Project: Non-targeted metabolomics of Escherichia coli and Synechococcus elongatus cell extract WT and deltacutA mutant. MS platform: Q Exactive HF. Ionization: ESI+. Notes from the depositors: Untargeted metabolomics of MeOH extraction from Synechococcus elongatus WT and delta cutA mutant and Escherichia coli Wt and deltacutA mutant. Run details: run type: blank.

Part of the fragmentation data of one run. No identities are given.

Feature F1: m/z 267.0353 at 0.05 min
73.0474 (100), 91.0578 (90), 229.0014 (39), 252.9832 (29), 265.0199 (23), 267.0351 (23), 227.0222 (11), 251.0045 (10), 211.0271 (6), 248.9877 (5), 114.0735 (5), 247.0125 (5), 225.0423 (5), 192.9840 (3), 75.0276 (3), 61.0118 (3), 250.9709 (2), 240.9478 (2)

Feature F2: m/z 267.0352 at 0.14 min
73.0474 (100), 91.0578 (90), 229.0013 (33), 252.9831 (29), 265.0195 (23), 267.0351 (22), 227.0220 (10), 251.0047 (8), 225.0423 (6), 211.0265 (6), 247.0123 (5), 248.9880 (5), 114.0732 (4), 61.0111 (3), 250.9708 (3), 209.0127 (3), 59.0319 (2), 75.0266 (2), 210.9912 (2)

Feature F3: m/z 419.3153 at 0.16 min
71.0861 (100), 149.0234 (86), 57.0705 (45), 85.1018 (40), 221.8946 (8), 55.0169 (5)

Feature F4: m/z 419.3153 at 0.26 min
71.0861 (100), 149.0234 (94), 85.1018 (56), 57.0706 (49), 392.9432 (6), 303.3206 (6), 141.9091 (6)

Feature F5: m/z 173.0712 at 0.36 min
90.9481 (100), 72.9377 (56), 149.9610 (47), 167.9715 (45), 173.0709 (40), 108.9586 (22), 113.9640 (16), 149.9408 (13), 145.0761 (9), 131.9743 (9), 131.9301 (6), 90.9039 (6), 55.9352 (3), 132.9585 (3)

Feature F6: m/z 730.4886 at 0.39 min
74.0970 (100), 183.1623 (81), 185.1597 (19), 218.1398 (12), 147.1855 (10), 303.3214 (4), 347.1504 (3), 65.0662 (3), 215.2280 (3), 348.0046 (3), 355.0506 (3)

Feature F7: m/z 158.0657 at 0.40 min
145.0760 (100), 125.0027 (11), 153.0337 (8), 106.9921 (5), 146.0798 (5), 158.0662 (5), 97.0081 (4), 72.0814 (4), 139.9822 (3), 113.0599 (3), 78.9975 (2)

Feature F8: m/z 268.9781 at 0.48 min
268.9774 (100), 224.1057 (3), 185.0265 (3), 202.8806 (3), 73.0468 (3)

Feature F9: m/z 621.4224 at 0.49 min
74.0970 (100), 183.1623 (53), 185.1588 (12), 147.1855 (10), 218.1392 (5), 218.1638 (5), 303.3194 (3), 507.6794 (2), 446.6771 (2), 547.2112 (2), 101.9396 (2)

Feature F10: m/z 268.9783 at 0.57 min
268.9776 (100), 73.0466 (2), 196.0305 (2), 139.9388 (2), 75.9917 (2), 122.0018 (2)

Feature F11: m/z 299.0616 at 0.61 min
299.0612 (100), 283.0300 (21), 285.0284 (11), 266.9986 (6), 281.0508 (5), 223.0691 (3)

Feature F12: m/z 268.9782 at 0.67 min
268.9774 (100), 224.1286 (4), 97.5863 (3), 177.7245 (3), 73.0472 (3)

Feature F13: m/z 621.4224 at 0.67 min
74.0970 (100), 183.1623 (57), 185.1596 (15), 147.1852 (11), 218.1478 (7), 218.1734 (4), 614.5051 (3), 408.2891 (3), 393.1010 (2), 327.6937 (2), 180.1680 (2)

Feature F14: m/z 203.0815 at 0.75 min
171.0553 (100), 203.0818 (49), 73.6732 (3), 86.5223 (3), 81.6518 (3), 55.6610 (3), 78.1800 (3)

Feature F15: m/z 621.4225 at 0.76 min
74.0970 (100), 183.1622 (57), 185.1598 (12), 147.1854 (11), 303.3217 (6)

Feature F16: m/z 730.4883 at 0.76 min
74.0970 (100), 183.1621 (92), 185.1588 (18), 147.1857 (13), 292.2266 (5), 224.1280 (4), 226.7460 (4), 294.2246 (3), 70.0911 (3), 74.0184 (3)

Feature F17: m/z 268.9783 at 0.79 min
268.9774 (100), 258.9627 (6), 136.0016 (5), 117.9907 (3), 87.9139 (3), 100.9966 (2), 76.9030 (2)

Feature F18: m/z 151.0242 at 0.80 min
128.0193 (100), 100.0247 (50), 146.0297 (36), 118.0351 (25), 105.0036 (24), 86.9931 (22), 82.0143 (21), 68.9828 (17), 110.0088 (11), 123.0140 (6), 109.9034 (3), 123.0406 (3)

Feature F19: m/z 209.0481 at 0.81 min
203.9382 (100), 186.0606 (71), 209.0477 (54), 180.9598 (48), 84.9601 (42), 185.9266 (32), 59.9635 (22), 160.0646 (20), 57.0705 (19), 59.0751 (17)

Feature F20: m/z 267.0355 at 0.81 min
243.9027 (100), 91.0579 (86), 73.0474 (79), 229.0015 (41), 221.1591 (34), 215.9074 (34), 220.9815 (23), 240.9462 (23), 265.0204 (21), 190.9886 (21), 252.9838 (17)

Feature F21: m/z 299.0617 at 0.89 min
299.0614 (100), 283.0287 (18), 80.9483 (15), 218.7723 (10), 82.9454 (7), 285.0246 (7), 281.0514 (5), 90.9772 (5), 73.0473 (5), 91.0577 (5), 266.9979 (4), 268.9967 (4), 265.0185 (3)

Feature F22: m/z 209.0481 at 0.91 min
80.9484 (100), 82.9456 (98), 203.9383 (74), 209.0479 (33), 185.9268 (14), 90.9767 (12), 123.8675 (11), 159.0461 (10), 179.0736 (10), 193.8295 (9)

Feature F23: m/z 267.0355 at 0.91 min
73.0473 (100), 91.0578 (96), 80.9484 (83), 82.9452 (47), 267.0323 (33), 229.0014 (29), 265.0183 (28), 252.9854 (23), 227.9485 (14)

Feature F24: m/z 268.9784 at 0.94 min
268.9770 (100), 184.1033 (4), 80.9482 (4), 147.4215 (4)

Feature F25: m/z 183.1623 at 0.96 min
74.0970 (100), 160.0137 (12), 144.9974 (11), 155.9745 (10), 57.0705 (9), 177.9561 (6), 102.9488 (5), 130.9816 (4), 159.0134 (4), 132.9591 (3), 113.9642 (2)

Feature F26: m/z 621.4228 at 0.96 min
74.0970 (100), 183.1623 (52), 185.1594 (14), 147.1852 (10), 224.1413 (6), 129.0450 (5), 452.8072 (5), 336.3892 (5), 232.1662 (4), 190.9111 (4), 110.9730 (4), 69.0427 (4)

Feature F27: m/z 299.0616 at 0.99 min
299.0630 (100), 283.0299 (24), 285.0276 (18), 266.9977 (10), 282.9945 (9), 111.0438 (8), 281.0497 (7), 214.0781 (6), 76.0686 (5), 88.9268 (5)

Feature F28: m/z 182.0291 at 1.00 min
159.0131 (100), 130.9818 (18), 116.9664 (14), 144.9975 (10), 80.9456 (7), 156.9977 (7), 175.0078 (4), 98.9560 (3), 168.0134 (3), 182.0292 (3), 131.9531 (3), 159.9843 (2)

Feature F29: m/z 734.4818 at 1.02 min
74.0970 (100), 185.1592 (52), 183.1621 (50), 147.1860 (16), 224.1290 (7), 243.9271 (5), 216.8025 (5), 345.6802 (5), 281.1895 (5), 143.9450 (5), 489.2694 (5)

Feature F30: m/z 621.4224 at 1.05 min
74.0970 (100), 183.1623 (55), 185.1590 (11), 147.1859 (8), 219.9269 (3), 303.3223 (2)

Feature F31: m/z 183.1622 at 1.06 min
74.0970 (100), 144.9976 (11), 160.0138 (11), 155.9745 (10), 57.0706 (8), 177.9569 (5), 130.9819 (4), 159.0126 (3), 102.9483 (3), 113.9639 (3), 132.9600 (2)

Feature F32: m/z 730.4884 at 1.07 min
74.0970 (100), 183.1623 (95), 185.1596 (19), 147.1856 (16), 292.2285 (5), 224.0697 (3), 403.2928 (3), 294.2257 (3), 401.2930 (3), 286.9116 (2)

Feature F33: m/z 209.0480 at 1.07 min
209.0484 (100), 80.9485 (60), 96.1087 (48), 100.9100 (47), 184.9092 (46)

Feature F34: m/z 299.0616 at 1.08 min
299.0634 (100), 216.7662 (31), 283.0298 (26), 285.0264 (19), 287.0422 (8), 281.0507 (7), 73.0474 (5), 163.9329 (5), 149.0439 (4), 265.0197 (4)

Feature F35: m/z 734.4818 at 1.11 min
74.0970 (100), 185.1592 (56), 183.1623 (52), 147.1854 (16), 240.0495 (6), 287.7401 (5)

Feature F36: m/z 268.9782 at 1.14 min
268.9773 (100), 224.1441 (4), 138.6549 (3), 77.9333 (3), 233.4483 (3), 115.2479 (3), 189.2458 (3), 128.2534 (3), 95.2448 (3)

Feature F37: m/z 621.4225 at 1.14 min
74.0970 (100), 183.1622 (55), 216.7793 (19), 185.1597 (11), 147.1857 (9), 303.3116 (5), 604.7399 (4), 197.0712 (4), 107.0154 (3), 156.8507 (3), 138.1021 (3), 146.0840 (3), 147.8648 (3)

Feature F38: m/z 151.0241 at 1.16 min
109.9032 (100), 151.0239 (79), 127.9138 (56), 123.0803 (53), 109.0650 (51), 128.0194 (49), 95.0862 (44), 145.9250 (34), 95.0491 (32), 79.0543 (27)

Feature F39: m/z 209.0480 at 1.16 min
203.9386 (100), 209.0480 (68), 185.9272 (43), 129.9859 (29), 139.8248 (24), 101.0181 (24), 149.0962 (23)

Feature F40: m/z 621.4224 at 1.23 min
74.0970 (100), 183.1622 (38), 185.1591 (12), 147.1854 (8), 518.5289 (2), 338.8692 (2)

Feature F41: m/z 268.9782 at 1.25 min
268.9775 (100), 220.2653 (6), 154.8858 (4), 81.1041 (3)

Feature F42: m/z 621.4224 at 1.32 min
74.0970 (100), 183.1622 (60), 185.1593 (12), 147.1859 (10), 57.0402 (2)

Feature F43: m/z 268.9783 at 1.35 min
268.9773 (100), 160.0607 (4), 116.0187 (4), 208.2244 (4), 140.1433 (3)

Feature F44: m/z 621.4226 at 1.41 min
74.0970 (100), 183.1623 (54), 185.1591 (10), 147.1860 (10), 303.3130 (5), 303.3459 (3), 443.9923 (2), 185.0031 (2)

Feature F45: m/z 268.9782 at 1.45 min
268.9769 (100), 73.0470 (4), 236.1532 (4), 101.0822 (4), 175.1026 (4), 57.9997 (3)

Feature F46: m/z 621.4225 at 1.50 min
74.0970 (100), 183.1622 (50), 185.1589 (17), 147.1851 (10), 303.3291 (6), 247.1132 (3), 403.2367 (2), 361.9880 (2), 350.0906 (2), 496.1948 (2), 168.9607 (2)

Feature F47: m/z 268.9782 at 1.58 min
268.9770 (100), 224.1448 (4), 83.0587 (4), 234.6662 (3)

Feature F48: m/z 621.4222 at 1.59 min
74.0970 (100), 183.1622 (58), 185.1590 (15), 147.1853 (8), 303.3198 (6), 525.4722 (2)

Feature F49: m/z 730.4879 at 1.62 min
74.0970 (100), 183.1621 (85), 185.1590 (17), 147.1854 (13), 303.3266 (7), 292.2266 (6), 294.2238 (3), 325.0005 (3), 342.2683 (2), 89.9229 (2), 277.9409 (2), 65.9586 (2)

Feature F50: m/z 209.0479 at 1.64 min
203.9378 (100), 209.0481 (38), 185.9276 (28), 78.9818 (10)

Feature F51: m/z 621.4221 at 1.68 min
74.0969 (100), 183.1621 (54), 185.1592 (15), 147.1855 (10), 303.3170 (5), 407.0422 (3), 303.3523 (3), 363.1301 (2), 182.1311 (2), 168.0762 (2), 115.1560 (2)

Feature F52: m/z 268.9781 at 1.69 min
268.9777 (100), 224.1415 (4), 163.5538 (4), 102.6553 (4), 121.3955 (3), 84.3798 (3), 101.5814 (3), 73.9119 (3)

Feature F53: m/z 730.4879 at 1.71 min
74.0969 (100), 183.1622 (91), 185.1586 (16), 147.1856 (12), 292.2259 (7), 659.0699 (3), 401.2945 (3), 699.1553 (3), 184.1665 (3), 86.1135 (3), 246.2048 (3)

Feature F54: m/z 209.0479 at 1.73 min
203.9384 (100), 185.9282 (29), 209.0477 (24), 127.8756 (11)

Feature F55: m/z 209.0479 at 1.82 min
203.9383 (100), 185.9277 (40), 209.0472 (21), 127.0651 (13), 85.0725 (13), 121.0658 (11)

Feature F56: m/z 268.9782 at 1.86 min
268.9775 (100), 222.1478 (6), 259.8889 (3), 85.9813 (3)

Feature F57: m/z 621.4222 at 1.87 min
74.0970 (100), 183.1621 (60), 185.1592 (16), 147.1857 (13), 303.3359 (7), 271.2059 (2), 220.9194 (2)

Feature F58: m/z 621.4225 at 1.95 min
74.0970 (100), 183.1621 (55), 185.1588 (14), 147.1857 (13), 218.7691 (6), 303.3217 (2), 392.6771 (2), 255.8348 (2), 335.2094 (2), 325.1691 (2)

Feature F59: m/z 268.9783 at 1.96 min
268.9772 (100), 77.1502 (4), 196.5115 (4), 69.1546 (4), 79.5531 (4), 56.3367 (4), 57.6401 (3), 50.0354 (3)

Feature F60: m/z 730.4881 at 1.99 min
183.1621 (100), 74.0970 (99), 185.1590 (20), 147.1859 (14), 292.2283 (7), 413.4534 (4), 224.1354 (3), 371.2422 (3), 73.0486 (3), 304.7215 (3), 216.0404 (3), 71.0553 (3), 57.0707 (3)

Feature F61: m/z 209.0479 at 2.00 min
203.9386 (100), 185.9284 (31), 209.0473 (21), 65.9534 (13), 131.0490 (11), 83.8728 (11), 120.8824 (10)

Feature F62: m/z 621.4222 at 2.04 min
74.0970 (100), 183.1622 (50), 185.1599 (13), 147.1853 (11), 218.7641 (7), 303.3326 (3), 197.7650 (2), 75.9938 (2), 113.0819 (2)

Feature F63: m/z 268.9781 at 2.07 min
268.9774 (100), 224.1561 (4), 139.9689 (3), 113.0258 (3), 81.0695 (3)
